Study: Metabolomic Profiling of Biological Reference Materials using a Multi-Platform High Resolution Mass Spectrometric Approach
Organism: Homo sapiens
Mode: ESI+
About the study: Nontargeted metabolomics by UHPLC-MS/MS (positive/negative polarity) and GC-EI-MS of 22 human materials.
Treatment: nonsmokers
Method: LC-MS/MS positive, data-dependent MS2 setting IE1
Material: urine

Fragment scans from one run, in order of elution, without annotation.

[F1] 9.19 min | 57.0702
53.0025 → 100

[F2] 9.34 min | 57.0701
53.0025 → 100

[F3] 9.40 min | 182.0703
105.0334 → 100 | 107.0391 → 63 | 106.0368 → 45

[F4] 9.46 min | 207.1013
207.0993 → 100 | 189.0911 → 58 | 147.0803 → 50
161.0958 → 48 | 189.0671 → 26 | 119.0857 → 26
133.1012 → 20 | 147.1172 → 19 | 143.0854 → 17
149.0960 → 16 | 183.9815 → 14 | 171.0803 → 13
165.0907 → 13 | 189.1266 → 12 | 161.1323 → 12
161.0595 → 12 | 179.1068 → 11 | 105.0699 → 11
125.0597 → 11 | 107.0491 → 11 | 165.0537 → 11
55.9346 → 11 | 91.0542 → 10 | 95.0490 → 9
171.1163 → 9 | 137.0960 → 8 | 123.0799 → 8
163.0753 → 7

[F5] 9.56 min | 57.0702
53.0025 → 100

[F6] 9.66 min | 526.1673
438.1171 → 100 | 350.0638 → 54 | 526.1703 → 53
408.1077 → 42 | 306.0393 → 27 | 248.0341 → 27
483.1526 → 26 | 496.1613 → 23 | 394.0911 → 23
262.0129 → 22 | 395.0986 → 21 | 263.0576 → 21
336.0860 → 18 | 219.0320 → 13 | 292.0612 → 13
364.0795 → 12 | 289.0377 → 8 | 381.1180 → 8
351.1115 → 7 | 421.1149 → 7 | 333.0633 → 7
430.4103 → 7 | 307.0837 → 7 | 251.0408 → 7
424.1405 → 7 | 130.1207 → 6 | 98.8665 → 6
211.7717 → 6

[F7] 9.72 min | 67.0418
65.0387 → 100 | 53.0026 → 21 | 62.8856 → 8

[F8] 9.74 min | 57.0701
53.0025 → 100

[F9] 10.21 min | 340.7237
73.0405 → 100 | 73.0359 → 19

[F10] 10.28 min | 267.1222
267.1199 → 100 | 149.0961 → 46 | 203.1065 → 44
231.1015 → 42 | 107.0491 → 41 | 221.1171 → 27
249.1123 → 26 | 101.0233 → 19 | 133.0648 → 13
207.1015 → 12 | 189.0912 → 11 | 147.0804 → 10
211.0600 → 9 | 159.0804 → 7 | 121.0841 → 6
163.1116 → 6 | 120.0807 → 6 | 55.0180 → 6
121.0648 → 5 | 165.0544 → 5 | 107.0854 → 4
223.1320 → 4 | 205.1224 → 4 | 193.0496 → 4
167.1057 → 3 | 173.0961 → 3 | 161.0961 → 3
185.0964 → 3

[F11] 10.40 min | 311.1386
188.0705 → 100 | 107.0490 → 48 | 294.1120 → 26
136.0757 → 13 | 293.1365 → 10 | 247.0940 → 9
120.0807 → 8 | 247.1326 → 7 | 147.1167 → 6
146.0600 → 6 | 275.1272 → 4 | 283.1437 → 4

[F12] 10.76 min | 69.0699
53.0026 → 100 | 69.0699 → 33 | 58.7412 → 16
51.1712 → 15

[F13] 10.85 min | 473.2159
297.1670 → 100 | 191.1066 → 18 | 61.0399 → 17
219.1014 → 12 | 297.2172 → 12 | 279.2107 → 7

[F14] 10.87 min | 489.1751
170.0600 → 100 | 245.0926 → 17 | 313.1625 → 13
313.1022 → 7 | 297.0876 → 6 | 276.7152 → 4

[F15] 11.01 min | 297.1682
297.1657 → 100 | 126.0907 → 5 | 243.1377 → 4
84.0805 → 4 | 92.0811 → 3 | 233.1152 → 3
261.1482 → 3 | 105.0697 → 3 | 166.0489 → 3
233.1543 → 3 | 112.1145 → 2 | 88.8838 → 2
259.1230 → 2 | 96.8965 → 2 | 86.0967 → 2
138.0903 → 2 | 100.0088 → 2 | 63.9700 → 2

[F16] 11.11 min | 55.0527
55.0545 → 100 | 53.0389 → 37 | 53.0025 → 19
51.0233 → 2

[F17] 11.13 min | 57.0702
53.0026 → 100

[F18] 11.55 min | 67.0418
65.0387 → 100 | 53.0025 → 17 | 52.0810 → 8

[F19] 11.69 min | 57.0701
53.0026 → 100

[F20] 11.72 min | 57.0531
57.0531 → 100 | 53.0026 → 2

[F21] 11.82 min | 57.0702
53.0026 → 100

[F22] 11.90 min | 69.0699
53.0025 → 100 | 69.0700 → 33 | 56.7880 → 18

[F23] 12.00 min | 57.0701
53.0025 → 100

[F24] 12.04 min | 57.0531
57.0531 → 100 | 53.0026 → 1

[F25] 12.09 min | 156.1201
105.0731 → 100 | 133.1044 → 38 | 139.0754 → 7
132.9581 → 6 | 77.0415 → 5 | 131.9744 → 5
93.0367 → 5 | 110.0596 → 4 | 113.9634 → 4

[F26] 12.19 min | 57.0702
53.0026 → 100

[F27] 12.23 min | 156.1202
105.0731 → 100 | 133.1043 → 33 | 139.0750 → 10
77.0417 → 9 | 121.0677 → 6 | 72.9373 → 6
93.0369 → 5 | 138.0908 → 5 | 114.0547 → 4

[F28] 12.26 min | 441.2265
265.1410 → 100 | 265.1765 → 49 | 159.1169 → 20
92.0801 → 10 | 315.1666 → 9 | 191.1063 → 9
219.1016 → 8 | 199.0228 → 5 | 87.0831 → 5
113.1304 → 4

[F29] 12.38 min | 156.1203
105.0730 → 100 | 133.1042 → 31 | 77.0416 → 9
113.9638 → 7 | 139.0757 → 6 | 93.0368 → 6
92.0805 → 6 | 72.9372 → 6 | 95.0858 → 5
132.9583 → 5 | 123.0839 → 4

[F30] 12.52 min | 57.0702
53.0025 → 100

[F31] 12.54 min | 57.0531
57.0531 → 100 | 53.0026 → 1

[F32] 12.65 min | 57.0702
53.0025 → 100

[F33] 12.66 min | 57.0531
57.0531 → 100 | 53.0026 → 1

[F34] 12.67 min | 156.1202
105.0730 → 100 | 133.1044 → 40 | 77.0417 → 9
93.0364 → 7 | 113.9636 → 6 | 72.9371 → 6
114.1276 → 5 | 131.9743 → 5 | 132.9582 → 5
123.0839 → 5 | 90.9475 → 4 | 114.9659 → 4

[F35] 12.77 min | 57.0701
53.0025 → 100

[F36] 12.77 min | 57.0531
57.0531 → 100 | 53.0025 → 1

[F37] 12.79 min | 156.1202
105.0731 → 100 | 133.1043 → 36 | 77.0416 → 8
139.0755 → 7 | 114.9654 → 7 | 72.9370 → 6
113.9635 → 6 | 132.9762 → 4

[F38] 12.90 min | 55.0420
55.0420 → 100 | 53.0389 → 63 | 53.0025 → 31

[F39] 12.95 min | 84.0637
56.0497 → 100 | 63.9544 → 14

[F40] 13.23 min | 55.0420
55.0420 → 100 | 53.0389 → 50 | 53.0026 → 26
51.0233 → 2

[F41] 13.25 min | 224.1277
178.1226 → 100 | 121.1011 → 80 | 93.0698 → 59
224.1317 → 57 | 149.0962 → 46 | 79.0542 → 35
200.9724 → 31 | 131.0855 → 23 | 55.0545 → 19
177.9561 → 16 | 206.1253 → 12 | 155.9750 → 12
76.0393 → 11 | 107.0851 → 11 | 105.0700 → 10
81.0700 → 10 | 206.1612 → 9 | 150.0997 → 7
91.0543 → 7 | 164.1509 → 7 | 110.1044 → 6
156.9824 → 6 | 120.0447 → 6 | 94.0729 → 5
109.0519 → 5 | 121.0648 → 5 | 107.0491 → 5
67.0545 → 5

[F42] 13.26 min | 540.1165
383.0784 → 100 | 395.0787 → 23 | 323.0574 → 22
297.0783 → 17 | 321.0788 → 16 | 365.0682 → 14
377.0679 → 12 | 335.0558 → 11 | 499.0898 → 11
481.0783 → 11 | 435.0718 → 9 | 281.0466 → 9
421.0592 → 8 | 409.0581 → 7 | 369.0624 → 7
439.0684 → 6 | 413.0872 → 6 | 341.0677 → 6
411.0754 → 5 | 351.0891 → 5 | 333.0772 → 5
359.0766 → 4 | 184.0738 → 4 | 248.9677 → 4

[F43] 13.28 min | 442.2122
266.1807 → 100 | 265.1773 → 41 | 248.1701 → 23
442.2132 → 17 | 217.0319 → 11 | 247.1664 → 10
199.0215 → 9 | 218.0345 → 5

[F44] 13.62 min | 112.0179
98.0072 → 100 | 89.0018 → 77 | 70.9419 → 31
88.9523 → 19 | 107.0125 → 10 | 110.0254 → 5
88.0041 → 5 | 97.0097 → 5 | 106.9627 → 4

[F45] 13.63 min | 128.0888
105.0730 → 100 | 77.0417 → 92 | 93.0366 → 38
81.0003 → 16 | 62.9899 → 11 | 128.0891 → 8
75.0261 → 7 | 59.0313 → 7 | 82.0652 → 6
96.9952 → 6 | 79.0209 → 5

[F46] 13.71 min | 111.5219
97.0095 → 100 | 88.0042 → 77 | 98.0072 → 67
89.0019 → 59 | 70.9418 → 17 | 106.0148 → 12
88.9524 → 10 | 107.0124 → 9 | 109.0276 → 6

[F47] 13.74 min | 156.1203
105.0730 → 100 | 133.1043 → 35 | 77.0417 → 10
93.0366 → 5 | 113.9637 → 4 | 114.9654 → 4

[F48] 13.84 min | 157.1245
115.9640 → 100 | 133.9747 → 48 | 105.0730 → 22
74.9375 → 21 | 106.0725 → 15 | 92.9481 → 14
134.1065 → 11 | 106.0769 → 10

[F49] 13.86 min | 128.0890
77.0417 → 100 | 105.0730 → 99 | 93.0366 → 39
81.0003 → 18 | 62.9899 → 12 | 128.0891 → 8
96.9952 → 7 | 75.0260 → 6 | 59.0314 → 6
79.0209 → 5 | 111.0914 → 4

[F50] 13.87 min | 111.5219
97.0095 → 100 | 88.0042 → 92 | 98.0071 → 72
89.0018 → 65 | 106.0148 → 11 | 107.0124 → 9
70.9418 → 8 | 109.0276 → 8 | 70.0652 → 6
88.9522 → 4 | 78.9985 → 4

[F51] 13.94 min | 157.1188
115.9640 → 100 | 105.0731 → 59 | 133.9747 → 48
106.0725 → 38 | 134.1069 → 30 | 106.0769 → 27
74.9376 → 24 | 92.9481 → 15 | 133.1043 → 11
77.0417 → 7 | 78.0413 → 7 | 93.0369 → 4
